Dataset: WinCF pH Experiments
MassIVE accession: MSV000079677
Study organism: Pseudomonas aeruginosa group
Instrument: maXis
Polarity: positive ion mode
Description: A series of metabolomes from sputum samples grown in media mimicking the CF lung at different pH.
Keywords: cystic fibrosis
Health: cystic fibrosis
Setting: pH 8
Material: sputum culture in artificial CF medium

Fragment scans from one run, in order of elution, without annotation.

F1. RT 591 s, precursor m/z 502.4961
peaks <- data.frame(mz_values = c(109.100, 111.133, 117.059, 136.123, 161.141, 165.163, 167.108, 175.005, 219.171, 259.120, 287.288, 295.205, 334.342, 410.266, 431.440, 499.404, 500.508, 502.494),
  intensity_values = c(0.112, 0.131, 0.099, 0.076, 0.078, 0.098, 0.087, 0.086, 0.099, 0.083, 0.090, 0.098, 0.081, 0.095, 0.075, 0.095, 0.214, 1.000))

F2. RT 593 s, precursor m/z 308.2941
peaks <- data.frame(mz_values = c(97.099, 110.100, 112.072, 121.067, 123.065, 135.042, 137.059, 165.108, 188.117, 194.154, 223.056, 228.132, 264.097, 268.303, 290.209, 294.117, 306.291, 308.296),
  intensity_values = c(0.121, 0.140, 0.143, 0.109, 0.145, 0.155, 0.132, 0.111, 0.115, 0.130, 0.123, 0.100, 0.121, 0.134, 0.106, 0.113, 0.136, 1.000))

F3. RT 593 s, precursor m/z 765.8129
peaks <- data.frame(mz_values = c(111.056, 133.088, 164.010, 184.073, 185.076, 265.161, 286.182, 288.196, 304.703, 480.514, 481.521, 482.330, 482.520, 523.607, 627.542, 628.529, 725.499, 762.597),
  intensity_values = c(0.071, 0.076, 0.110, 1.000, 0.166, 0.075, 0.082, 0.097, 0.080, 0.735, 0.485, 0.094, 0.163, 0.080, 0.172, 0.108, 0.082, 0.119))

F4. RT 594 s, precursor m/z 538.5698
peaks <- data.frame(mz_values = c(95.087, 119.089, 142.165, 254.287, 258.282, 263.229, 269.242, 270.279, 282.320, 284.303, 340.378, 369.416, 382.414, 410.419, 492.551, 520.589, 535.547, 536.576),
  intensity_values = c(0.130, 0.092, 0.135, 0.268, 0.123, 0.097, 0.090, 0.109, 0.477, 0.092, 0.095, 0.097, 0.105, 0.110, 0.127, 0.091, 0.120, 1.000))

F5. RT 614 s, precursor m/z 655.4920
peaks <- data.frame(mz_values = c(124.091, 161.131, 176.114, 177.120, 192.148, 200.118, 237.809, 243.291, 256.118, 256.818, 258.161, 260.163, 265.268, 284.287, 308.319, 317.205, 378.336, 655.487),
  intensity_values = c(0.105, 0.126, 0.100, 0.095, 0.100, 0.095, 0.099, 0.095, 0.092, 0.094, 0.106, 0.117, 0.127, 0.092, 0.120, 0.165, 0.102, 1.000))

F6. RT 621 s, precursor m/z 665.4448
peaks <- data.frame(mz_values = c(133.981, 226.965, 261.218, 262.253, 286.314, 339.148, 495.262, 496.277, 497.299, 512.564, 523.482, 537.577, 551.332, 575.447, 607.392, 608.402, 663.605, 663.624),
  intensity_values = c(0.349, 0.339, 0.339, 0.349, 0.527, 0.333, 0.387, 0.398, 0.446, 0.339, 0.436, 0.742, 1.000, 0.333, 0.365, 0.371, 0.371, 0.452))

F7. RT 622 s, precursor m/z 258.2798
peaks <- data.frame(mz_values = c(107.062, 108.080, 112.074, 133.053, 134.073, 146.067, 147.070, 148.076, 156.082, 158.080, 174.054, 175.063, 176.101, 185.094, 188.071, 189.075, 198.079, 210.084),
  intensity_values = c(0.127, 0.131, 0.147, 0.117, 0.108, 0.115, 0.112, 0.110, 0.160, 0.121, 0.194, 1.000, 0.125, 0.139, 0.358, 0.112, 0.117, 0.129))

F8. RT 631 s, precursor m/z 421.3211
peaks <- data.frame(mz_values = c(94.083, 97.097, 111.120, 121.099, 146.990, 149.016, 149.091, 211.086, 284.336, 300.150, 301.767, 307.112, 360.190, 404.168, 404.352, 418.365, 419.406, 421.321),
  intensity_values = c(0.139, 0.150, 0.120, 0.111, 0.137, 0.122, 0.135, 0.122, 0.124, 0.145, 0.135, 0.145, 0.152, 0.113, 0.115, 0.182, 0.124, 1.000))

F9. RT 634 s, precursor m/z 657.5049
peaks <- data.frame(mz_values = c(106.072, 122.094, 124.086, 125.072, 133.073, 147.086, 150.068, 263.237, 265.273, 287.317, 293.202, 338.282, 340.277, 399.243, 451.311, 617.601, 655.480, 657.506),
  intensity_values = c(0.130, 0.139, 0.771, 0.157, 0.134, 0.139, 0.155, 0.127, 0.146, 0.127, 0.134, 0.132, 0.136, 0.141, 0.136, 0.127, 0.205, 1.000))

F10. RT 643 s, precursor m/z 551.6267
peaks <- data.frame(mz_values = c(141.090, 149.096, 254.283, 255.310, 264.265, 270.280, 271.280, 282.314, 283.264, 296.322, 298.306, 311.293, 492.546, 493.548, 511.571, 519.564, 549.611, 551.632),
  intensity_values = c(0.143, 0.186, 0.474, 0.151, 0.327, 1.000, 0.192, 0.780, 0.335, 0.270, 0.345, 0.706, 0.423, 0.351, 0.143, 0.161, 0.230, 0.429))

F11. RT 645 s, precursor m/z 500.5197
peaks <- data.frame(mz_values = c(102.050, 132.105, 154.128, 187.109, 191.179, 207.204, 229.138, 262.236, 269.301, 284.323, 285.168, 365.304, 455.757, 465.454, 480.478, 497.530, 498.518, 500.519),
  intensity_values = c(0.085, 0.091, 0.081, 0.079, 0.071, 0.091, 0.074, 0.086, 0.091, 0.093, 0.075, 0.075, 0.073, 0.081, 0.085, 0.074, 0.073, 1.000))

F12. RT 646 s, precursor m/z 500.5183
peaks <- data.frame(mz_values = c(105.064, 132.117, 148.096, 162.991, 198.191, 204.060, 255.287, 282.313, 286.318, 362.079, 368.385, 378.414, 379.420, 384.221, 461.257, 495.764, 497.540, 500.520),
  intensity_values = c(0.087, 0.084, 0.086, 0.075, 0.079, 0.091, 0.077, 0.073, 0.073, 0.070, 0.079, 0.075, 0.073, 0.076, 0.072, 0.088, 0.097, 1.000))

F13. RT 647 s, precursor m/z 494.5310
peaks <- data.frame(mz_values = c(201.160, 216.233, 228.231, 240.266, 242.247, 254.285, 256.260, 258.272, 268.299, 270.278, 282.328, 283.319, 303.185, 452.483, 478.532, 492.078, 492.543, 494.530),
  intensity_values = c(0.030, 0.030, 0.031, 0.033, 0.054, 0.050, 0.045, 0.028, 0.041, 0.047, 0.029, 0.043, 0.029, 0.037, 0.032, 0.046, 0.057, 1.000))

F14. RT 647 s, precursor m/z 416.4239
peaks <- data.frame(mz_values = c(125.089, 176.061, 183.063, 189.061, 195.144, 205.041, 207.149, 226.232, 279.162, 312.212, 327.253, 350.965, 370.241, 387.081, 396.426, 397.423, 414.330, 416.427),
  intensity_values = c(0.087, 0.061, 0.061, 0.063, 0.064, 0.062, 0.064, 0.085, 0.073, 0.064, 0.058, 0.072, 0.057, 0.072, 0.112, 0.110, 0.075, 1.000))

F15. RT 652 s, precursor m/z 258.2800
peaks <- data.frame(mz_values = c(104.044, 123.138, 125.074, 130.074, 134.080, 146.058, 147.068, 148.041, 158.075, 175.063, 176.068, 184.090, 188.070, 189.078, 189.160, 200.100, 202.109, 215.130),
  intensity_values = c(0.135, 0.148, 0.145, 0.140, 0.145, 0.245, 0.337, 0.161, 0.163, 1.000, 0.237, 0.151, 0.492, 0.260, 0.163, 0.166, 0.156, 0.163))

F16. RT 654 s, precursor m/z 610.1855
peaks <- data.frame(mz_values = c(149.045, 221.085, 239.096, 240.096, 281.049, 285.009, 286.010, 299.061, 300.064, 355.071, 355.120, 356.070, 357.072, 374.078, 400.981, 415.039, 416.035, 418.996),
  intensity_values = c(0.106, 0.208, 0.413, 0.087, 0.102, 0.195, 0.106, 0.291, 0.076, 1.000, 0.087, 0.336, 0.269, 0.078, 0.103, 0.115, 0.076, 0.141))

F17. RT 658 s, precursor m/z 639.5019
peaks <- data.frame(mz_values = c(133.101, 283.264, 283.305, 296.332, 321.290, 341.306, 425.450, 483.534, 492.568, 495.449, 502.429, 510.556, 527.388, 593.073, 626.562, 637.407, 637.521, 639.503),
  intensity_values = c(0.161, 0.455, 0.199, 0.166, 0.169, 0.155, 0.180, 0.210, 0.166, 0.251, 0.163, 0.240, 0.199, 0.166, 0.158, 0.196, 0.240, 1.000))

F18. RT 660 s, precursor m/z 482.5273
peaks <- data.frame(mz_values = c(227.265, 230.253, 254.286, 256.263, 256.296, 258.280, 269.301, 270.326, 282.313, 285.344, 301.195, 436.887, 464.523, 480.368, 480.437, 480.551, 480.844, 482.533),
  intensity_values = c(0.061, 0.056, 0.149, 0.128, 0.053, 0.121, 0.057, 0.051, 0.101, 0.055, 0.062, 0.068, 0.105, 0.051, 0.051, 1.000, 0.053, 0.519))

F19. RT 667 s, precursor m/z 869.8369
peaks <- data.frame(mz_values = c(124.121, 148.135, 150.110, 151.113, 165.161, 166.147, 203.192, 204.131, 204.179, 204.214, 205.164, 206.189, 207.189, 208.175, 209.169, 209.196, 210.174, 663.663),
  intensity_values = c(0.111, 0.094, 0.156, 0.083, 0.184, 0.097, 0.098, 0.080, 0.309, 0.111, 0.110, 0.190, 1.000, 0.581, 0.400, 0.110, 0.108, 0.090))

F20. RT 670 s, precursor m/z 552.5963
peaks <- data.frame(mz_values = c(223.070, 254.276, 270.214, 270.278, 271.282, 279.284, 282.315, 283.319, 297.322, 298.312, 422.489, 492.548, 516.547, 534.561, 549.608, 550.548, 550.619, 552.593),
  intensity_values = c(0.208, 0.487, 0.240, 0.702, 0.317, 0.237, 0.833, 0.218, 0.212, 0.276, 0.282, 0.561, 0.237, 0.407, 0.247, 0.234, 1.000, 0.426))

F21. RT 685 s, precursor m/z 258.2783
peaks <- data.frame(mz_values = c(109.078, 111.118, 119.069, 122.092, 130.059, 133.050, 137.095, 147.069, 149.091, 157.099, 173.077, 175.063, 176.066, 188.064, 190.103, 193.163, 202.119, 216.121),
  intensity_values = c(0.140, 0.123, 0.104, 0.095, 0.097, 0.131, 0.108, 0.222, 0.112, 0.102, 0.118, 1.000, 0.150, 0.353, 0.123, 0.097, 0.112, 0.104))

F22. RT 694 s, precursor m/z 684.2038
peaks <- data.frame(mz_values = c(149.047, 225.039, 239.089, 280.296, 285.021, 295.110, 299.061, 341.017, 355.070, 359.035, 360.021, 373.078, 429.091, 430.087, 431.085, 489.063, 615.498, 616.497),
  intensity_values = c(0.360, 0.426, 0.661, 0.217, 0.245, 0.252, 0.658, 0.235, 0.525, 1.000, 0.444, 0.255, 0.875, 0.523, 0.219, 0.500, 0.952, 0.449))

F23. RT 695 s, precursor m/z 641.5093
peaks <- data.frame(mz_values = c(111.120, 122.140, 158.029, 162.134, 171.103, 214.217, 252.266, 253.276, 264.266, 265.272, 282.278, 339.290, 340.290, 438.012, 481.573, 603.601, 639.552, 641.512),
  intensity_values = c(0.056, 0.074, 0.056, 0.054, 0.051, 0.050, 0.130, 0.080, 0.385, 0.124, 0.072, 0.096, 0.063, 0.057, 0.053, 0.054, 0.053, 1.000))

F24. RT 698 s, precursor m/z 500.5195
peaks <- data.frame(mz_values = c(95.084, 107.080, 121.064, 153.089, 191.042, 241.270, 245.276, 255.292, 260.279, 269.307, 286.318, 302.282, 375.191, 385.280, 453.299, 482.475, 498.558, 500.520),
  intensity_values = c(0.122, 0.113, 0.127, 0.122, 0.140, 0.113, 0.127, 0.331, 0.133, 0.122, 0.113, 0.124, 0.122, 0.171, 0.131, 0.142, 0.158, 1.000))

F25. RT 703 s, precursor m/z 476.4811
peaks <- data.frame(mz_values = c(110.067, 124.081, 130.161, 173.012, 228.266, 237.156, 242.283, 256.300, 292.301, 331.227, 418.247, 422.489, 429.282, 444.668, 450.290, 462.332, 473.348, 476.485),
  intensity_values = c(0.180, 0.199, 0.187, 0.193, 0.203, 0.174, 0.358, 0.203, 0.209, 0.168, 0.174, 0.190, 0.149, 0.155, 0.165, 0.161, 0.149, 1.000))

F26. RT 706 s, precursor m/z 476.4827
peaks <- data.frame(mz_values = c(107.043, 107.080, 124.086, 167.092, 197.090, 226.211, 242.280, 280.292, 291.124, 362.877, 369.797, 383.866, 396.861, 456.038, 473.474, 473.517, 474.361, 476.479),
  intensity_values = c(0.132, 0.108, 0.115, 0.112, 0.117, 0.121, 0.166, 0.146, 0.108, 0.135, 0.112, 0.110, 0.121, 0.101, 0.128, 0.139, 0.177, 1.000))

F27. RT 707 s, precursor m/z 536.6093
peaks <- data.frame(mz_values = c(109.101, 111.120, 121.097, 211.237, 212.236, 254.284, 268.298, 270.311, 280.295, 282.315, 300.284, 464.510, 492.549, 504.532, 518.528, 520.555, 533.565, 536.607),
  intensity_values = c(0.065, 0.068, 0.080, 0.071, 0.065, 0.107, 0.109, 0.075, 0.122, 0.216, 0.072, 0.159, 0.073, 0.067, 0.077, 0.079, 0.104, 1.000))

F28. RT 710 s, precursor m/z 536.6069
peaks <- data.frame(mz_values = c(224.155, 240.262, 243.299, 254.287, 256.259, 264.270, 282.318, 284.296, 286.318, 300.277, 343.234, 475.832, 505.542, 519.437, 520.570, 533.571, 534.534, 536.609),
  intensity_values = c(0.094, 0.099, 0.101, 0.132, 0.125, 0.083, 0.170, 0.152, 0.144, 0.098, 0.103, 0.091, 0.114, 0.084, 0.114, 0.090, 0.139, 1.000))

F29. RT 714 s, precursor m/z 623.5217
peaks <- data.frame(mz_values = c(137.054, 224.183, 252.271, 264.261, 268.299, 313.313, 340.353, 453.487, 494.552, 511.547, 520.575, 521.586, 521.616, 552.309, 606.644, 620.598, 620.661, 623.519),
  intensity_values = c(0.101, 0.105, 0.115, 0.198, 0.113, 0.111, 0.103, 0.116, 0.135, 0.099, 0.137, 0.130, 0.103, 0.101, 0.126, 0.099, 0.099, 1.000))

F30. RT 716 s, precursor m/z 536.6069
peaks <- data.frame(mz_values = c(163.146, 200.115, 213.012, 250.253, 254.280, 266.293, 267.093, 282.319, 284.296, 296.296, 366.414, 482.510, 482.566, 492.567, 520.531, 533.545, 534.559, 536.612),
  intensity_values = c(0.091, 0.106, 0.106, 0.096, 0.207, 0.112, 0.091, 0.158, 0.093, 0.114, 0.091, 0.155, 0.109, 0.111, 0.121, 0.131, 0.150, 1.000))

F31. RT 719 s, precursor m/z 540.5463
peaks <- data.frame(mz_values = c(101.062, 254.281, 268.293, 282.315, 283.284, 283.320, 301.059, 415.324, 436.473, 468.528, 482.519, 502.511, 524.696, 537.567, 537.606, 538.489, 538.603, 540.550),
  intensity_values = c(0.132, 0.279, 0.201, 0.196, 0.132, 0.162, 0.144, 0.151, 0.162, 0.162, 0.135, 0.148, 0.142, 0.167, 0.226, 0.274, 0.326, 1.000))

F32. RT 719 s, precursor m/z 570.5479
peaks <- data.frame(mz_values = c(133.080, 149.072, 161.002, 255.223, 281.280, 283.265, 287.148, 300.278, 311.294, 312.296, 360.309, 452.491, 453.480, 466.392, 567.615, 568.469, 568.575, 570.546),
  intensity_values = c(0.074, 0.080, 0.101, 0.074, 0.086, 0.259, 0.076, 0.126, 1.000, 0.211, 0.076, 0.082, 0.110, 0.079, 0.108, 0.078, 0.121, 0.172))

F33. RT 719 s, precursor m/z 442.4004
peaks <- data.frame(mz_values = c(107.088, 120.051, 120.981, 133.096, 151.127, 178.073, 191.063, 198.218, 203.110, 244.926, 287.155, 300.177, 345.186, 391.929, 394.747, 410.147, 440.413, 442.403),
  intensity_values = c(0.127, 0.127, 0.113, 0.085, 0.135, 0.091, 0.129, 0.133, 0.093, 0.105, 0.111, 0.109, 0.117, 0.097, 0.121, 0.109, 0.131, 1.000))

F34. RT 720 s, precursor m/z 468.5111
peaks <- data.frame(mz_values = c(109.103, 137.065, 212.237, 224.238, 240.270, 241.269, 244.259, 254.282, 255.291, 258.277, 268.297, 272.292, 323.347, 405.498, 450.503, 451.502, 466.534, 468.512),
  intensity_values = c(0.033, 0.038, 0.044, 0.034, 0.182, 0.053, 0.101, 0.183, 0.054, 0.158, 0.051, 0.034, 0.042, 0.036, 0.131, 0.043, 0.216, 1.000))

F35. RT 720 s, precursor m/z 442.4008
peaks <- data.frame(mz_values = c(109.061, 134.997, 144.078, 155.166, 165.085, 165.131, 203.177, 261.125, 269.191, 271.243, 307.184, 310.306, 329.207, 355.416, 371.253, 371.314, 440.418, 442.403),
  intensity_values = c(0.111, 0.084, 0.081, 0.081, 0.088, 0.084, 0.091, 0.101, 0.081, 0.096, 0.108, 0.094, 0.096, 0.081, 0.093, 0.089, 0.086, 1.000))

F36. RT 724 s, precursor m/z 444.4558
peaks <- data.frame(mz_values = c(175.002, 177.014, 204.178, 238.081, 249.053, 259.167, 331.273, 364.828, 383.241, 397.659, 399.211, 401.275, 403.252, 422.407, 428.503, 442.395, 442.754, 444.457),
  intensity_values = c(0.042, 0.037, 0.040, 0.033, 0.044, 0.042, 0.037, 0.033, 0.036, 0.042, 0.035, 0.033, 0.035, 0.036, 0.049, 0.064, 0.036, 1.000))

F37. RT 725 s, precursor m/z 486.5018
peaks <- data.frame(mz_values = c(98.852, 111.074, 122.070, 171.059, 176.074, 208.883, 210.129, 247.202, 282.281, 293.212, 295.115, 295.812, 407.081, 443.260, 470.854, 483.520, 484.525, 486.503),
  intensity_values = c(0.133, 0.163, 0.201, 0.151, 0.177, 0.133, 0.133, 0.133, 0.145, 0.145, 0.136, 0.222, 0.160, 0.177, 0.160, 0.154, 0.237, 1.000))

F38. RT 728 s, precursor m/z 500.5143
peaks <- data.frame(mz_values = c(140.149, 156.986, 161.014, 172.134, 202.059, 213.119, 241.265, 244.258, 255.284, 272.332, 363.182, 400.188, 408.265, 455.331, 496.488, 497.572, 498.577, 500.519),
  intensity_values = c(0.127, 0.125, 0.123, 0.140, 0.144, 0.110, 0.136, 0.125, 0.127, 0.131, 0.110, 0.114, 0.112, 0.112, 0.112, 1.000, 0.491, 0.848))

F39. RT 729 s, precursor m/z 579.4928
peaks <- data.frame(mz_values = c(124.090, 133.086, 155.127, 189.052, 282.317, 284.343, 296.330, 298.303, 305.361, 311.292, 316.190, 464.550, 535.755, 576.535, 576.564, 577.527, 577.547, 579.498),
  intensity_values = c(0.242, 0.225, 0.266, 0.198, 0.222, 0.188, 0.270, 0.239, 0.191, 0.317, 0.252, 0.212, 0.212, 0.386, 0.252, 0.287, 0.334, 1.000))

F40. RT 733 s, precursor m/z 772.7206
peaks <- data.frame(mz_values = c(109.108, 115.081, 120.969, 160.119, 164.006, 179.031, 184.076, 239.098, 293.198, 295.110, 296.112, 299.066, 313.124, 369.115, 463.221, 494.571, 495.565, 522.591),
  intensity_values = c(0.136, 0.122, 0.131, 0.124, 0.118, 0.122, 0.171, 0.325, 0.134, 0.208, 0.131, 0.293, 0.125, 0.157, 0.147, 1.000, 0.350, 0.118))

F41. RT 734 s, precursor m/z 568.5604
peaks <- data.frame(mz_values = c(163.143, 236.239, 252.272, 254.282, 264.270, 265.270, 267.295, 282.281, 282.314, 283.323, 286.274, 311.294, 312.299, 366.414, 510.558, 520.585, 548.534, 566.621),
  intensity_values = c(0.108, 0.220, 0.216, 0.095, 1.000, 0.158, 0.081, 0.354, 0.314, 0.072, 0.077, 0.253, 0.226, 0.080, 0.129, 0.097, 0.109, 0.192))

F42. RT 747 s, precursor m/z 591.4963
peaks <- data.frame(mz_values = c(234.117, 242.246, 258.259, 265.099, 269.248, 283.278, 303.292, 311.253, 337.380, 462.922, 534.596, 568.782, 573.514, 588.530, 589.417, 589.477, 589.563, 591.496),
  intensity_values = c(0.086, 0.112, 0.097, 0.084, 0.112, 0.107, 0.118, 0.084, 0.099, 0.101, 0.112, 0.096, 0.088, 0.264, 0.105, 0.174, 0.161, 1.000))

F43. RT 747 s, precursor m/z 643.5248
peaks <- data.frame(mz_values = c(68.900, 112.122, 136.053, 176.142, 253.025, 263.160, 263.244, 291.225, 295.266, 297.271, 339.343, 347.303, 411.489, 487.511, 510.563, 543.490, 623.836, 643.526),
  intensity_values = c(0.085, 0.087, 0.079, 0.084, 0.073, 0.090, 0.078, 0.112, 0.078, 0.071, 0.084, 0.078, 0.085, 0.082, 0.122, 0.087, 0.096, 1.000))

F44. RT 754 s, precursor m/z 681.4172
peaks <- data.frame(mz_values = c(128.065, 144.071, 189.160, 265.270, 292.298, 381.135, 382.140, 383.128, 405.343, 439.365, 457.162, 495.570, 511.562, 513.215, 513.248, 617.495, 650.737, 681.416),
  intensity_values = c(0.147, 0.147, 0.143, 0.150, 0.206, 0.255, 0.145, 0.203, 0.166, 0.140, 0.264, 0.192, 0.140, 0.245, 0.245, 0.161, 0.147, 1.000))

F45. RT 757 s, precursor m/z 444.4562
peaks <- data.frame(mz_values = c(95.087, 107.087, 133.083, 152.068, 166.094, 185.105, 196.181, 216.239, 254.048, 263.174, 279.202, 293.248, 358.272, 387.250, 399.229, 424.454, 442.384, 444.460),
  intensity_values = c(0.114, 0.097, 0.099, 0.099, 0.112, 0.097, 0.105, 0.118, 0.101, 0.099, 0.103, 0.129, 0.120, 0.094, 0.094, 0.110, 0.097, 1.000))

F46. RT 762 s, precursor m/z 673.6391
peaks <- data.frame(mz_values = c(124.090, 136.104, 162.104, 163.097, 164.081, 166.097, 167.103, 226.950, 231.170, 245.104, 257.197, 264.271, 403.178, 415.183, 625.333, 636.281, 670.612, 671.657),
  intensity_values = c(0.204, 0.088, 0.072, 0.069, 0.069, 1.000, 0.089, 0.075, 0.074, 0.070, 0.083, 0.070, 0.075, 0.075, 0.072, 0.082, 0.161, 0.079))

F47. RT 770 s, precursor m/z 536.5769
peaks <- data.frame(mz_values = c(128.149, 136.083, 148.966, 240.270, 252.255, 254.284, 262.253, 270.319, 271.072, 282.347, 283.330, 284.292, 294.322, 296.328, 478.534, 508.576, 534.567, 536.580),
  intensity_values = c(0.083, 0.081, 0.085, 0.128, 0.086, 0.273, 0.081, 0.097, 0.100, 0.085, 0.095, 0.092, 0.086, 0.079, 0.082, 0.083, 0.081, 1.000))

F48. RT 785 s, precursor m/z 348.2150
peaks <- data.frame(mz_values = c(107.063, 130.159, 148.087, 149.091, 155.142, 165.114, 165.163, 166.093, 174.112, 205.140, 206.140, 207.144, 230.141, 231.141, 232.149, 256.133, 292.156, 309.041),
  intensity_values = c(0.117, 0.142, 0.952, 0.261, 0.104, 0.117, 0.111, 0.152, 0.109, 0.109, 0.253, 0.102, 1.000, 0.169, 0.115, 0.104, 0.111, 0.104))

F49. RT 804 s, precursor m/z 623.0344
peaks <- data.frame(mz_values = c(116.071, 269.943, 270.976, 336.808, 364.917, 367.889, 405.172, 421.845, 450.808, 453.719, 475.977, 478.003, 500.679, 511.208, 528.685, 540.009, 558.017, 623.032),
  intensity_values = c(0.147, 0.157, 0.160, 0.165, 0.192, 0.179, 0.147, 0.179, 0.189, 0.173, 0.163, 0.248, 0.179, 0.187, 0.152, 0.349, 0.211, 1.000))

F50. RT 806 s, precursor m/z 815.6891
peaks <- data.frame(mz_values = c(124.998, 134.045, 184.072, 185.077, 193.078, 215.138, 232.923, 233.133, 275.992, 288.920, 338.934, 393.801, 542.846, 597.811, 640.826, 666.849, 723.812, 739.399),
  intensity_values = c(0.140, 0.114, 1.000, 0.121, 0.109, 0.109, 0.126, 0.126, 0.150, 0.109, 0.155, 0.116, 0.111, 0.133, 0.121, 0.118, 0.176, 0.130))
